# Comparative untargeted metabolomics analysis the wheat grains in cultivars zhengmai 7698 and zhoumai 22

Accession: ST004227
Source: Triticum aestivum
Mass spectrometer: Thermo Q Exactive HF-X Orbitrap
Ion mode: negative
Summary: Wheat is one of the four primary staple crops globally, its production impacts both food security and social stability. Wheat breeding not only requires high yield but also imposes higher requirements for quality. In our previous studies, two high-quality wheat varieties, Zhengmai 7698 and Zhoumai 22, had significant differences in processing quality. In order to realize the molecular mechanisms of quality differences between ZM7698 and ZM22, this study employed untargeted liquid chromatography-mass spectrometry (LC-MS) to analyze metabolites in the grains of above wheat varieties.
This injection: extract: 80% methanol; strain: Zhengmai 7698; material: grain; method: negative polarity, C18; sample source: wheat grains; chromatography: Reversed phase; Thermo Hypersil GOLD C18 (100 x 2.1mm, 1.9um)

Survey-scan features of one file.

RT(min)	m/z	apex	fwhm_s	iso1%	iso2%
1.48	975.7909	3.8e6	7	-	-
1.48	662.2100	2.9e6	10	-	-
1.48	386.9738	2.2e6	4	-	-
1.48	341.0516	2.0e6	9	-	-
1.48	664.2307	1.6e6	10	-	-
1.48	116.0705	1.5e6	10	-	-
1.48	691.2139	1.5e6	6	-	-
1.49	142.0499	5.4e6	11	-	-
1.49	340.9879	5.1e6	3	-	-
1.49	502.9448	3.6e6	4	-	-
1.49	1314.4266	3.4e6	10	-	-
1.49	387.1381	2.7e6	9	-	-
1.49	182.0451	2.5e6	11	-	-
1.49	386.9683	1.9e6	5	-	-
1.49	1137.3432	1.1e6	8	-	-
1.49	441.0907	1.1e6	9	-	-
1.50	763.1896	7.3e6	21	30	-
1.50	341.2253	6.7e6	6	-	-
1.50	133.0192	4.6e6	5	-	-
1.50	417.1252	4.5e6	11	-	-
1.50	549.2173	4.4e6	4	-	-
1.50	894.2611	3.8e6	8	94	-
1.50	579.1780	3.3e6	16	-	-
1.50	1056.3145	3.3e6	10	130	-
1.50	813.2361	2.8e6	6	58	-
1.50	549.4049	2.8e6	6	-	-
1.50	387.2520	2.6e6	4	-	-
1.50	1007.4523	1.5e6	3	-	-
1.50	737.2358	1.5e6	16	-	-
1.50	1061.2490	1.5e6	7	-	-
1.50	1227.8755	1.4e6	4	-	-
1.50	124.0062	1.2e6	6	-	-
1.50	678.2117	1.0e6	5	-	-
1.51	975.2897	3.7e6	10	57	-
1.51	1105.3075	3.2e6	15	-	-
1.51	549.2068	2.5e6	7	-	-
1.51	341.1475	1.9e6	9	-	-
1.51	748.1003	1.8e6	10	-	-
1.51	586.0479	1.7e6	7	-	-
1.51	943.2546	1.6e6	8	-	-
1.51	759.2205	1.6e6	6	-	-
1.51	340.7839	1.6e6	5	-	-
1.51	549.4126	1.5e6	6	-	-
1.51	341.4418	1.5e6	9	-	-
1.51	219.0506	1.3e6	5	-	-
1.51	621.0979	1.2e6	10	-	-
1.52	341.0566	2.2e6	6	-	-
1.52	503.0683	1.7e6	7	-	-
1.53	690.2099	4.0e6	10	-	-
1.53	221.5276	3.0e6	3	-	-
1.53	503.2444	2.2e6	2	-	-
1.53	1060.2421	1.7e6	5	-	-
1.53	548.9410	1.6e6	6	-	-
1.53	133.0004	1.2e6	6	-	-
1.53	549.2607	1.2e6	4	-	-
1.53	507.1732	1.2e6	3	-	-
1.54	799.2367	6.6e6	20	-	-
1.54	309.1121	4.3e6	11	-	-
1.54	340.9985	3.4e6	7	-	-
1.54	594.1974	3.3e6	8	-	-
1.54	717.1713	2.9e6	13	-	-
1.54	502.9645	2.7e6	9	-	-
1.54	751.2134	2.6e6	12	-	-
1.54	383.1195	2.6e6	9	-	-
1.54	1030.3156	2.3e6	11	-	-
1.54	898.1901	2.2e6	7	71	-
1.54	736.1373	1.8e6	11	-	-
1.54	1191.3637	1.5e6	10	-	-
1.54	221.5372	1.4e6	4	-	-
1.54	929.2379	1.1e6	6	-	-
1.54	561.1207	2.7e6	8	-	-
1.54	354.0612	2.6e6	9	-	-
1.54	675.1379	1.8e6	16	-	-
1.54	123.0077	1.2e6	154	-	-
1.54	387.1531	1.1e6	6	-	-
1.55	119.0337	3.1e6	11	-	-
1.55	133.0425	2.6e6	9	-	-
1.55	1075.3188	2.5e6	11	51	-
1.55	867.2598	2.3e6	14	-	-
1.55	1163.3328	1.9e6	11	-	-
1.55	1065.2893	1.6e6	6	-	-
1.55	471.0756	1.4e6	9	-	-
1.56	1029.3124	5.2e6	12	-	-
1.56	913.2658	3.5e6	11	36	-
1.56	832.2284	2.5e6	13	27	-
1.56	555.1180	1.6e6	10	-	-
1.57	607.1273	2.3e6	12	-	-
1.57	440.0781	1.2e6	8	-	-
1.57	687.1968	1.2e6	10	-	-
1.57	1127.2828	1.2e6	9	-	-
1.58	633.1282	2.6e6	24	-	-
1.58	1001.2820	1.0e6	6	-	-
1.58	868.2622	1.0e6	7	-	-
1.59	525.1442	3.7e6	11	-	-
1.60	133.0157	7.0e6	5	-	-
1.60	733.2029	1.7e6	11	-	-
1.62	133.0191	4.4e6	4	-	-
1.62	341.0777	2.1e6	4	-	-
1.62	341.1470	1.8e6	3	-	-
1.62	503.2305	1.6e6	3	-	-
